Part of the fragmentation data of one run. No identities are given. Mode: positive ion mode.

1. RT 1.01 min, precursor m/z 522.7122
158.9626 278 / 226.9514 999 / 480.5128 458 / 481.5250 264

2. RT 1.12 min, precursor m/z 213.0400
66.0690 52 / 97.9941 73 / 106.9984 272 / 110.0568 92 / 116.0048 294 / 117.0034 73 /
125.0107 137 / 133.1045 59 / 137.0009 731 / 137.9973 144 / 138.9944 59 / 146.0071 999 /
147.0047 144 / 155.0144 58 / 174.9447 60 / 176.0060 400 / 176.1838 50 / 177.0116 88

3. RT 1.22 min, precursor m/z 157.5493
90.9834 55 / 96.9953 57 / 97.9958 466 / 98.9910 67 / 106.9998 411 / 107.9961 70 /
112.0764 61 / 116.0048 448 / 117.0020 88 / 119.9273 53 / 125.0091 107 / 129.9875 63 /
137.0000 405 / 141.9567 57 / 146.0063 999 / 147.0051 194 / 149.9730 65 / 156.0147 70

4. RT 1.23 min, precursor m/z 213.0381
97.9954 201 / 99.9928 70 / 101.0069 66 / 106.9996 365 / 116.0047 183 / 116.9671 86 /
125.0180 61 / 134.9777 71 / 135.0541 143 / 137.0011 999 / 137.1198 62 / 138.0000 71 /
138.9689 64 / 146.0064 945 / 147.0025 115 / 176.0089 132 / 177.0075 74 / 192.9807 83

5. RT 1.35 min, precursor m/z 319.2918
106.0083 77 / 120.9103 58 / 133.9146 70 / 137.0015 57 / 139.0094 56 / 162.9739 999 /
163.9790 77 / 164.9684 86 / 180.9848 306 / 181.9922 117 / 198.9928 61 / 208.1301 58 /
212.0929 55 / 240.9871 451 / 241.9891 87 / 242.9814 101 / 258.9937 77 / 301.2166 66

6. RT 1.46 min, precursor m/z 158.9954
97.9681 54 / 97.9942 813 / 98.9901 99 / 106.9998 587 / 107.9988 108 / 108.9919 100 /
115.9676 55 / 116.0050 999 / 117.0025 194 / 125.0091 143 / 137.0008 257 / 138.0077 55 /
138.9976 52 / 140.1612 54 / 145.9727 53 / 146.0071 359 / 147.0035 111 / 155.0177 53

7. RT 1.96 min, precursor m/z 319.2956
121.1023 79 / 149.9655 88 / 157.1075 89 / 161.0373 79 / 162.9746 999 / 164.9719 123 /
166.9653 139 / 180.9847 207 / 182.9804 80 / 198.9984 127 / 238.9791 73 / 239.1514 91 /
240.9879 360 / 241.9896 179 / 242.9854 101 / 243.9383 76 / 280.9886 88 / 317.2069 77

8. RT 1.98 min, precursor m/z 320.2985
84.9710 56 / 100.9381 54 / 135.9502 56 / 162.9735 999 / 163.9755 65 / 164.9748 57 /
166.9639 107 / 180.9846 251 / 182.9831 63 / 198.9942 64 / 200.9892 49 / 220.0143 61 /
238.9391 53 / 240.9146 52 / 240.9864 461 / 241.9916 52 / 258.9987 114 / 278.9045 53

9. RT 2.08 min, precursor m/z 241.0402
49.0503 60 / 86.1138 70 / 110.0132 49 / 125.1003 55 / 145.0744 64 / 161.9641 62 /
162.9746 999 / 164.9761 50 / 171.0431 61 / 173.9517 50 / 178.9602 50 / 180.9847 633 /
181.9881 112 / 188.9716 49 / 198.9948 150 / 201.9920 73 / 221.1581 52 / 239.1299 60

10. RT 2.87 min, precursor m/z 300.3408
135.0829 284 / 140.1431 999 / 174.0766 274 / 191.9389 274 / 220.9334 416 / 223.0976 269 /
227.1927 318 / 238.0994 304 / 240.9875 784 / 243.7231 264 / 258.2486 397 / 260.1082 328 /
263.1980 284 / 263.7313 568 / 263.8989 264 / 264.2404 274 / 280.0615 279 / 296.7455 294

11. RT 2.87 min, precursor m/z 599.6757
140.1434 999 / 188.1018 356 / 247.1458 398 / 261.9212 300 / 312.8871 300 / 398.9059 496 /
424.8886 335 / 434.1544 328 / 447.0092 384 / 459.9193 314 / 460.4046 712 / 486.4272 377 /
487.4214 384 / 519.9960 601 / 528.4818 957 / 528.9993 496 / 558.4848 384 / 575.2814 328

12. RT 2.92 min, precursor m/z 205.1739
88.9364 197 / 107.0869 230 / 118.0356 217 / 133.0874 217 / 134.9809 221 / 140.1452 192 /
141.1481 188 / 145.1210 192 / 148.0964 213 / 162.9719 970 / 163.1488 259 / 168.8164 230 /
178.1188 999 / 179.1175 213 / 180.9885 685 / 193.0567 197 / 196.1325 251 / 203.1008 213

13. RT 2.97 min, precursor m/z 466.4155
209.1350 62 / 241.1634 66 / 249.1699 62 / 253.1684 67 / 293.2300 57 / 319.2408 173 /
321.2439 54 / 327.9287 62 / 337.2508 139 / 338.2552 113 / 412.2848 999 / 413.2860 284 /
414.2852 121 / 430.2943 942 / 431.2968 200 / 432.2961 61 / 448.3047 385 / 463.1795 54

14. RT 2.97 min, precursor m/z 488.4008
263.1230 467 / 269.9151 542 / 311.9472 436 / 312.0773 542 / 320.9124 627 / 332.1514 648 /
344.9573 478 / 350.8992 446 / 352.8961 478 / 358.0957 595 / 391.2128 500 / 409.2236 542 /
413.2641 999 / 421.7025 467 / 442.7231 446 / 449.0632 574 / 452.2734 436 / 460.8614 478

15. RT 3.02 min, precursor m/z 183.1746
97.9702 336 / 98.9635 260 / 101.0020 250 / 102.9950 418 / 114.9846 520 / 121.1005 270 /
129.0667 285 / 138.9792 255 / 140.9991 479 / 141.0582 285 / 141.9577 433 / 151.0089 296 /
156.1370 974 / 157.0089 270 / 157.1400 316 / 159.0033 403 / 162.9736 999 / 163.1125 398

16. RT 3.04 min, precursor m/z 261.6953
101.1028 36 / 105.0704 38 / 131.0887 40 / 143.1383 41 / 157.0987 68 / 169.0206 41 /
170.9741 36 / 180.9527 36 / 183.1351 999 / 184.1394 203 / 185.1225 41 / 185.1461 73 /
198.9565 36 / 202.0403 36 / 207.0986 38 / 211.9805 36 / 230.0957 44 / 239.0855 39

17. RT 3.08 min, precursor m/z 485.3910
123.0841 208 / 159.1164 173 / 172.9989 180 / 175.1490 180 / 281.2294 187 / 319.2360 198 /
337.2512 420 / 412.2843 669 / 413.2676 867 / 414.2696 295 / 430.2953 999 / 448.3065 222 /
466.3200 437 / 467.3154 270 / 467.7731 191 / 468.3327 184 / 470.2841 801 / 471.6542 187

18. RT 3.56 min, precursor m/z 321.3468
109.0984 81 / 162.9725 999 / 163.9781 88 / 164.9748 113 / 166.9641 120 / 180.9846 331 /
184.9795 88 / 209.1517 147 / 219.0053 83 / 240.9873 571 / 241.9906 106 / 242.9838 205 /
243.1300 88 / 245.0777 117 / 245.1041 92 / 258.9943 127 / 264.9436 104 / 319.2283 187

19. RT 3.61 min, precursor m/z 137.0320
90.9810 82 / 96.9263 58 / 97.9934 278 / 98.0126 63 / 100.0043 62 / 105.9828 73 /
106.9993 999 / 107.9645 88 / 108.9945 74 / 110.0982 65 / 114.9866 70 / 116.0050 724 /
121.0880 137 / 124.9907 73 / 125.0120 87 / 125.9758 67 / 126.0004 71 / 128.0095 70

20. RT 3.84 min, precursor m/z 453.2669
115.0852 631 / 161.9931 824 / 163.1702 631 / 233.9337 684 / 249.0362 701 / 257.1234 701 /
263.1305 561 / 281.1385 666 / 286.9330 999 / 319.2334 771 / 363.1524 648 / 373.1009 631 /
376.0270 613 / 442.4185 666

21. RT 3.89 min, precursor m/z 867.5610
132.9943 61 / 326.3253 62 / 438.2154 54 / 453.1673 999 / 454.1717 349 / 455.1671 168 /
456.1893 54 / 646.7167 53 / 659.7402 62 / 688.9733 61 / 701.7651 55 / 717.7310 57 /
749.1500 66 / 755.9019 57 / 776.9269 68 / 781.6927 57 / 807.1558 62 / 809.7043 59

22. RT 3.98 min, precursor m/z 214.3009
100.9978 480 / 106.9973 545 / 108.0867 493 / 108.8992 506 / 123.0763 545 / 125.9850 480 /
134.9795 467 / 135.0511 999 / 135.0686 610 / 136.0473 570 / 137.0937 532 / 139.9648 467 /
156.1111 519 / 158.0462 739 / 185.0583 687 / 193.0574 623 / 196.1161 610 / 212.1203 467

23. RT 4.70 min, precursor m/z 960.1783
134.8456 999 / 220.9418 862 / 226.0909 862 / 226.9714 803 / 293.2122 882 / 401.8637 783 /
458.9035 764 / 661.2488 783 / 703.1573 764 / 832.9923 783 / 850.6633 744 / 871.5952 822 /
879.7618 764 / 884.2883 822 / 887.1663 842 / 890.9870 764 / 894.8159 842 / 910.8623 764

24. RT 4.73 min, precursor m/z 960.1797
226.9536 872 / 293.2294 800 / 313.1374 927 / 440.8463 854 / 659.2401 835 / 670.3159 890 /
808.1147 745 / 841.1790 781 / 842.1892 981 / 850.6756 727 / 850.9135 927 / 859.5953 908 /
882.3138 817 / 893.1627 817 / 897.8487 999 / 911.1993 908 / 912.0583 727 / 926.3372 708

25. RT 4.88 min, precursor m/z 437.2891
120.0035 614 / 168.9883 628 / 214.9207 642 / 260.9279 628 / 300.9252 656 / 304.8887 656 /
332.8858 514 / 345.8943 585 / 358.1536 557 / 377.9401 585 / 385.8763 557 / 390.2466 500 /
397.1635 514 / 401.2542 999 / 435.3119 400

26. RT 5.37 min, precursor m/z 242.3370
58.9152 186 / 133.8749 161 / 140.1418 254 / 146.0706 152 / 158.1042 199 / 162.9731 999 /
164.9825 186 / 165.9731 203 / 174.0803 190 / 174.9924 284 / 180.9853 178 / 183.1582 178 /
193.9631 190 / 199.0252 157 / 203.1105 195 / 222.0734 216 / 223.1748 224 / 224.1300 174

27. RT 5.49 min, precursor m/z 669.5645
132.0373 632 / 133.9801 999 / 158.9637 721 / 226.9570 544 / 281.1857 607 / 318.8928 670 /
345.8170 544 / 349.9102 594 / 407.1792 847 / 425.1353 759 / 443.2525 582 / 492.7623 657 /
531.7911 695 / 586.4258 632 / 593.1376 670 / 598.8256 531 / 624.7604 556 / 626.7513 544

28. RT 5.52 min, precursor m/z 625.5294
65.0574 582 / 136.9730 607 / 147.0052 670 / 220.9322 999 / 226.9531 531 / 277.2027 506 /
335.8804 633 / 339.2656 594 / 352.8977 607 / 389.8107 620 / 422.8898 544 / 424.8935 835 /
438.1272 519 / 489.1074 633 / 492.8814 658 / 524.4292 633 / 544.6232 582 / 548.8290 544

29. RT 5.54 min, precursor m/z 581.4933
135.0052 506 / 171.0612 714 / 188.0672 493 / 226.9536 999 / 243.1247 792 / 249.1744 467 /
380.8972 558 / 397.0681 558 / 425.0197 597 / 429.8574 558 / 442.9377 480 / 461.1615 584 /
508.7770 506 / 516.9645 519 / 523.4040 480 / 534.7954 493 / 536.7482 649 / 579.4160 480

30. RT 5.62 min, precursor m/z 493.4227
134.9822 796 / 158.9585 779 / 167.0848 898 / 181.0557 864 / 200.1017 915 / 233.1159 711 /
276.2592 898 / 282.9030 762 / 288.9183 999 / 289.9306 711 / 300.9114 796 / 311.0883 745 /
333.1908 762 / 334.8781 729 / 417.8229 729 / 435.1085 796 / 485.3125 796 / 491.2789 796

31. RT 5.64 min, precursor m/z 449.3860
81.9734 999 / 215.0957 870 / 216.9323 886 / 217.0729 967 / 276.2922 838 / 283.9648 741 /
316.9022 773 / 318.8924 838 / 333.2634 757 / 369.2792 822 / 370.9482 757 / 377.2132 951 /
400.1629 709 / 419.0765 806 / 421.2530 725 / 433.4872 822 / 446.1976 886 / 447.2532 709

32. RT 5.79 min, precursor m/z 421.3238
149.0244 333 / 159.9261 364 / 220.9337 356 / 262.9444 333 / 266.9246 348 / 270.7252 372 /
282.1010 341 / 288.9198 999 / 305.2037 356 / 321.1422 720 / 322.1464 527 / 325.8415 426 /
330.1802 341 / 350.8914 356 / 365.8849 519 / 396.1419 348 / 419.2590 418 / 419.7621 434

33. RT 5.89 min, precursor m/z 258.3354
109.1177 104 / 123.1165 86 / 125.0247 113 / 135.1165 98 / 147.1212 85 / 165.1591 161 /
173.2178 90 / 173.9807 86 / 188.0866 86 / 189.1614 140 / 211.2093 92 / 217.0791 102 /
219.9261 86 / 220.0531 98 / 225.1830 106 / 238.9979 102 / 256.2651 192 / 256.2998 999

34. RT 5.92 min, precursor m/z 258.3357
105.0758 227 / 109.1016 495 / 117.8598 252 / 147.1192 262 / 149.0656 222 / 165.1873 212 /
189.1613 429 / 193.1246 222 / 197.9686 454 / 198.9413 232 / 204.9696 247 / 205.0123 222 /
206.9284 212 / 214.9248 283 / 233.0404 257 / 240.1497 257 / 256.2596 424 / 256.2988 999

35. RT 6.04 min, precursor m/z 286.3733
127.1469 213 / 127.9581 213 / 129.0927 274 / 130.0352 238 / 157.0898 299 / 162.9745 250 /
180.9484 244 / 186.0451 250 / 203.0762 280 / 215.9192 299 / 216.0186 244 / 220.9285 524 /
244.9300 238 / 249.1774 219 / 268.2972 219 / 284.0785 268 / 284.1507 262 / 284.2919 999

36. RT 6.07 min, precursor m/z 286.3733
78.0703 368 / 94.0337 482 / 98.1056 421 / 117.0896 517 / 124.0032 403 / 163.1474 394 /
164.1783 508 / 173.0656 394 / 180.0584 368 / 184.0936 385 / 209.1176 464 / 211.0961 350 /
246.9901 350 / 266.1443 464 / 267.2881 412 / 284.0651 429 / 284.2938 999 / 284.7532 447

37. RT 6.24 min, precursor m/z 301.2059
91.0538 537 / 113.1301 674 / 114.9853 849 / 149.0924 537 / 162.9790 574 / 170.9603 612 /
198.9471 512 / 207.9029 549 / 211.8780 549 / 238.2021 574 / 250.0711 612 / 258.2744 999 /
274.9419 674 / 276.9780 537 / 281.2486 549 / 297.0966 562 / 299.3010 512 / 301.2097 924

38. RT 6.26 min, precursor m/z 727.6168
288.9263 803 / 301.1818 803 / 320.8723 785 / 335.1270 820 / 345.2076 732 / 426.9064 767 /
443.9326 945 / 455.3027 820 / 463.8722 820 / 540.8563 820 / 541.7822 749 / 543.8126 803 /
608.7522 803 / 617.4034 767 / 657.8898 857 / 662.7164 963 / 704.1322 928 / 724.5048 999

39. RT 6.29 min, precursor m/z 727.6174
177.1157 982 / 226.9549 999 / 246.9005 999 / 392.8876 796 / 479.2408 915 / 481.8884 880 /
521.7916 762 / 552.6740 779 / 591.8366 880 / 613.2035 813 / 619.7791 779 / 638.8911 796 /
642.9865 796 / 660.3831 949 / 661.4675 745 / 678.7684 762 / 679.9301 915 / 715.6257 813

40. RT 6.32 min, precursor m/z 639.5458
65.0079 922 / 75.9267 922 / 216.1018 999 / 227.1947 941 / 235.8653 768 / 259.1195 826 /
273.1441 826 / 278.1056 711 / 282.9211 711 / 332.9200 787 / 356.9287 711 / 371.1587 960 /
464.8888 749 / 489.8269 941 / 494.1166 787 / 497.3107 768 / 517.2838 884 / 554.2986 845

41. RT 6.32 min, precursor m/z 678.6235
226.9532 971 / 234.8945 571 / 309.1906 599 / 331.9332 628 / 378.9483 628 / 421.2728 628 /
421.3136 613 / 472.9113 542 / 481.0722 542 / 481.1682 714 / 495.2407 613 / 513.8227 613 /
544.2401 742 / 585.7872 699 / 591.8127 999 / 598.0588 742 / 608.1393 556 / 630.3253 585

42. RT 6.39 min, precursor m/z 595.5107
111.0426 763 / 155.0745 680 / 178.1099 610 / 187.0922 610 / 200.0995 666 / 226.9484 999 /
227.9537 777 / 243.9546 596 / 249.0434 680 / 287.1364 666 / 315.7566 929 / 331.1682 652 /
392.2708 624 / 471.1208 707 / 480.8532 721 / 482.8204 638 / 509.2737 818 / 592.4363 707

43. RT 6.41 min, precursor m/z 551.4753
112.0618 910 / 121.1048 999 / 186.0783 732 / 194.8623 981 / 226.9572 749 / 259.1637 910 /
287.1581 767 / 290.9383 821 / 336.9246 874 / 364.9301 803 / 369.1997 785 / 370.9298 749 /
484.7088 749 / 495.0977 892 / 496.8613 803 / 515.4784 963 / 527.0030 803 / 549.3193 767

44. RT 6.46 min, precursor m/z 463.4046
196.0250 555 / 219.0950 860 / 244.9733 407 / 280.8491 398 / 310.9205 416 / 315.2050 398 /
337.1606 703 / 349.1778 463 / 377.1925 583 / 378.1951 370 / 383.2394 389 / 391.2032 999 /
401.4345 389 / 417.5026 379 / 419.2322 425 / 440.1501 416 / 455.5567 518 / 461.2225 435

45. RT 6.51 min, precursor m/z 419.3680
122.0569 539 / 149.0300 550 / 167.1057 527 / 184.0751 438 / 226.9541 449 / 233.1497 516 /
291.1519 471 / 293.1396 516 / 294.1379 471 / 308.8783 483 / 318.2075 505 / 323.0672 651 /
350.8996 999 / 355.0168 583 / 390.0271 685 / 408.9760 460 / 417.2625 494 / 419.3664 527

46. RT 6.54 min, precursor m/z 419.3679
142.0587 569 / 155.0742 607 / 176.0892 556 / 223.0977 556 / 238.0913 594 / 268.9599 708 /
276.1744 645 / 288.9170 999 / 293.1521 556 / 310.9112 632 / 339.2768 531 / 350.8851 923 /
376.8467 569 / 384.2096 696 / 387.9236 658 / 403.1941 582 / 416.7422 569 / 417.6892 531

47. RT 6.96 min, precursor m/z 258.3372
118.0969 587 / 144.1024 574 / 152.9573 487 / 185.9849 574 / 188.9845 687 / 192.9383 462 /
197.9732 537 / 202.9878 737 / 239.1941 549 / 256.2624 999 / 256.2905 512

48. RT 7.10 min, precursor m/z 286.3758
119.0541 83 / 136.1093 67 / 144.1043 55 / 172.0540 72 / 194.9799 62 / 196.0928 62 /
201.7643 59 / 206.0202 55 / 213.2016 56 / 225.2198 59 / 239.0204 60 / 241.2775 50 /
245.1469 55 / 247.0572 54 / 268.3018 98 / 270.1892 62 / 284.2945 147 / 284.3302 999

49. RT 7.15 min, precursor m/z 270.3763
107.0875 536 / 134.9375 536 / 149.0985 609 / 155.0633 597 / 158.9626 536 / 165.1631 597 /
169.0469 560 / 176.9711 548 / 181.1538 999 / 214.9108 548 / 223.2122 707 / 229.0767 572 /
238.1511 560 / 250.9446 597 / 251.2000 694 / 252.7254 548 / 253.1590 536 / 256.8702 536

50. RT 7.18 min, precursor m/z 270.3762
63.9846 999 / 110.8405 940 / 128.9566 724 / 140.0726 940 / 149.1325 705 / 155.1054 881 /
158.9663 842 / 184.0252 823 / 191.1787 685 / 201.0812 685 / 212.1399 979 / 223.0189 842 /
232.2344 862 / 268.1689 999

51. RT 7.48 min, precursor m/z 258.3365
100.0122 529 / 116.0880 911 / 123.1157 661 / 149.0694 573 / 156.9870 632 / 165.1606 588 /
173.0596 764 / 176.0010 617 / 178.9869 617 / 188.9843 617 / 189.1711 647 / 201.2310 705 /
207.1733 705 / 214.9196 705 / 229.8092 573 / 242.0018 632 / 256.2630 999 / 256.3030 602

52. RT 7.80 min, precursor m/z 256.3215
91.0528 879 / 102.0960 775 / 116.1050 999 / 128.1081 827 / 130.1205 775 / 149.1470 844 /
155.9686 775 / 157.1038 792 / 165.1640 810 / 185.9788 775 / 190.1700 896 / 191.9990 758 /
217.1123 861 / 218.0750 775 / 219.1282 758 / 224.1908 758 / 233.0503 827 / 237.2211 931

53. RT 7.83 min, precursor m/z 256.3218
44.9917 680 / 96.9808 594 / 97.1043 652 / 102.0920 637 / 111.1212 739 / 119.0823 579 /
135.0528 623 / 135.1222 594 / 136.0211 941 / 169.1216 550 / 172.1730 796 / 177.1348 680 /
190.1673 999 / 195.0966 652 / 195.9201 565 / 231.0594 768 / 240.2634 637 / 244.7513 680

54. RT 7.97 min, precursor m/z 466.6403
123.1157 457 / 184.0954 517 / 226.9512 999 / 282.9182 614 / 328.9207 433 / 330.9120 481 /
353.2781 493 / 357.1545 421 / 369.1702 530 / 380.1112 469 / 419.8893 433 / 424.1812 433 /
431.0772 433 / 434.8945 433 / 447.2718 565 / 460.1941 493 / 460.2410 469

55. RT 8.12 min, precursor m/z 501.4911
158.9596 341 / 226.9537 999 / 277.2133 341 / 302.1833 357 / 304.7070 333 / 341.8842 325 /
359.2169 309 / 362.9238 365 / 364.8692 285 / 381.3445 285 / 382.0209 412 / 388.2372 293 /
407.8259 278 / 432.1754 373 / 448.0365 285 / 464.2435 357 / 482.2011 388 / 498.8093 309

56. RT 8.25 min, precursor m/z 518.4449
133.0878 770 / 135.0506 704 / 205.0619 672 / 226.9522 786 / 253.9634 655 / 263.2071 623 /
270.3070 786 / 351.8718 655 / 397.6725 884 / 421.7786 786 / 439.2284 606 / 482.3114 688 /
489.1830 655 / 498.4905 999 / 515.2978 721 / 515.3622 737 / 516.3568 835 / 516.5045 754

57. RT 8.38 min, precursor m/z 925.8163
217.1182 77 / 226.9519 72 / 247.9367 86 / 267.9828 82 / 288.9203 93 / 297.9310 70 /
332.9704 75 / 362.9357 93 / 495.4073 79 / 550.8167 68 / 565.9749 73 / 686.4385 73 /
707.8567 77 / 789.9857 108 / 864.7716 70 / 882.9521 68 / 922.0089 999 / 923.0173 353

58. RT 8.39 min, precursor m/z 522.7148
111.0414 697 / 136.0558 500 / 158.9621 999 / 235.1294 500 / 250.8777 651 / 252.8259 546 /
271.3250 546 / 304.8877 476 / 320.8505 569 / 330.6975 523 / 357.1421 500 / 400.8843 500 /
426.2643 476 / 432.7713 465 / 457.0693 511 / 470.2823 465 / 489.3010 686 / 492.2764 569

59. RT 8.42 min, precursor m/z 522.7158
158.9596 626 / 184.8878 866 / 226.9455 653 / 239.2725 586 / 270.3126 653 / 275.8939 560 /
309.9112 653 / 339.0684 746 / 372.9559 733 / 388.8474 999 / 389.8701 640 / 421.5002 786 /
454.3383 773 / 456.2275 600 / 464.9901 720 / 499.5075 733 / 504.2056 613 / 516.4087 693

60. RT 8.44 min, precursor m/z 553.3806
158.9672 257 / 282.3121 234 / 288.9240 216 / 330.9075 222 / 350.8921 222 / 352.9022 234 /
359.9680 257 / 406.8986 280 / 419.1913 374 / 451.1336 228 / 483.4825 310 / 484.0996 234 /
487.8631 257 / 518.3232 257 / 518.9984 222 / 519.4971 386 / 533.1271 228 / 551.3480 999

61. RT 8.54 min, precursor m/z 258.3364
109.1002 264 / 160.0303 388 / 165.1619 583 / 170.0104 333 / 178.9855 305 / 193.9949 312 /
195.1412 319 / 199.1136 257 / 208.1707 243 / 211.0485 250 / 214.9134 333 / 215.8917 340 /
230.9382 284 / 236.1224 291 / 240.2618 284 / 256.2594 999 / 256.3007 271

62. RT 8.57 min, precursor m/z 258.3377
109.1126 609 / 139.8865 982 / 190.1701 779 / 195.1300 745 / 197.1056 711 / 201.1854 711 /
206.0003 711 / 215.0327 576 / 215.8945 677 / 216.8663 999 / 221.2288 745 / 222.2349 762 /
243.0517 644 / 256.1718 593 / 256.2592 508 / 256.2967 627

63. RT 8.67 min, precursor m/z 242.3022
111.0418 462 / 113.0595 487 / 157.8884 487 / 162.9689 999 / 205.1194 612 / 223.1353 462 /
232.8476 524

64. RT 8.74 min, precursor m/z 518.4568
194.9303 383 / 226.9526 280 / 246.8639 280 / 284.9500 246 / 301.1653 301 / 306.1895 294 /
311.9752 267 / 348.0088 246 / 482.3427 294 / 513.7640 260 / 515.3647 520 / 516.3545 452 /
516.3983 999

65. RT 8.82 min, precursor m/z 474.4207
263.1294 189 / 268.1169 189 / 272.9374 194 / 305.1352 260 / 320.0251 213 / 362.8322 204 /
404.9151 189 / 405.7924 194 / 410.8463 189 / 446.5482 265 / 449.3191 237 / 454.3394 189 /
463.8206 222 / 470.8317 204 / 471.3657 999 / 471.9592 213 / 472.3710 345 / 472.4108 189

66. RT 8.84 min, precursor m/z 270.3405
64.9496 593 / 95.0839 624 / 125.0962 640 / 141.9867 671 / 155.1080 702 / 155.1402 624 /
165.1325 749 / 184.8955 718 / 185.8789 577 / 194.9054 999 / 197.1542 640 / 202.0023 609 /
210.8293 640 / 231.8588 749 / 247.2298 609 / 251.2037 671 / 255.1925 656 / 268.2996 609

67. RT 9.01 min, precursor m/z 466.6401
135.0507 599 / 210.9532 614 / 214.2169 642 / 226.9582 585 / 239.1498 656 / 242.2914 999 /
243.2877 599 / 293.1834 828 / 307.8520 685 / 311.2512 614 / 312.3650 728 / 354.9577 656 /
412.7679 614 / 422.8254 656 / 430.2963 728 / 451.8402 571 / 463.2762 685 / 463.7731 771

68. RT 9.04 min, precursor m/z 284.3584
65.0409 630 / 114.0924 500 / 141.1627 467 / 142.8771 510 / 153.1280 532 / 158.0132 489 /
161.8733 521 / 167.1396 543 / 197.8272 565 / 200.1963 532 / 221.7519 467 / 236.1165 532 /
247.2359 999 / 261.9237 510 / 266.2175 478 / 276.9227 489 / 280.0173 500 / 282.2859 815

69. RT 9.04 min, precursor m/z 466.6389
128.9521 444 / 129.9595 511 / 240.2713 488 / 242.2838 999 / 244.1265 844 / 264.9108 399 /
267.1501 511 / 306.8407 389 / 337.8357 399 / 344.6981 500 / 353.8605 422 / 406.1653 389 /
439.8670 411 / 453.6780 389

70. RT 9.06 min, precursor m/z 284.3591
103.9218 781 / 108.8760 727 / 118.8504 999 / 127.1710 799 / 130.1252 745 / 147.0502 945 /
162.9764 926 / 171.1384 836 / 191.1595 872 / 191.8644 872 / 195.1778 945 / 214.2230 836 /
221.9002 817 / 222.9150 945 / 225.1665 963 / 251.1905 836 / 269.1050 799 / 282.2747 854

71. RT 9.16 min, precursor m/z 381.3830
75.0306 685 / 109.1014 999 / 149.9991 542 / 177.0031 613 / 192.8941 613 / 226.9526 671 /
238.2467 528 / 264.9276 585 / 302.1506 542 / 304.9308 571 / 305.2351 613 / 325.1467 856 /
363.1817 642 / 363.3334 528 / 379.2783 756 / 379.3248 571 / 379.8132 756 / 381.3791 599

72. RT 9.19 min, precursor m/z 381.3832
98.8832 293 / 106.0708 279 / 109.1013 999 / 109.1254 314 / 127.1121 552 / 151.1465 321 /
158.9658 300 / 173.0780 342 / 174.9389 272 / 239.2317 559 / 243.2881 265 / 243.9434 328 /
327.8033 328 / 345.7489 307 / 363.2269 314 / 378.7976 405 / 379.0223 328 / 379.8091 433

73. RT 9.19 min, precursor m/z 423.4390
123.1158 725 / 125.9334 725 / 185.0715 784 / 247.0766 744 / 259.0819 862 / 288.9237 999 /
311.1922 862 / 336.7800 784 / 357.1473 882 / 364.9658 882 / 404.8235 823 / 421.2423 803

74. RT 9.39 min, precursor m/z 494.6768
195.0026 353 / 220.9351 453 / 226.9516 999 / 243.2943 273 / 243.8564 304 / 288.9223 676 /
306.9316 285 / 359.2975 273 / 362.9365 267 / 385.2321 353 / 424.1880 285 / 453.7899 422 /
460.2499 304 / 463.2706 335 / 474.2534 273 / 492.5493 980 / 492.6667 329 / 493.1350 267

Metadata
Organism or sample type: Cyanobacteria
MS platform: maXis
Preparation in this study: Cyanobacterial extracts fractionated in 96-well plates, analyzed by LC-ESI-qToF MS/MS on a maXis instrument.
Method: LC-ESI-qToF MS/MS, maXis
Study: Cyanobacteria
MassIVE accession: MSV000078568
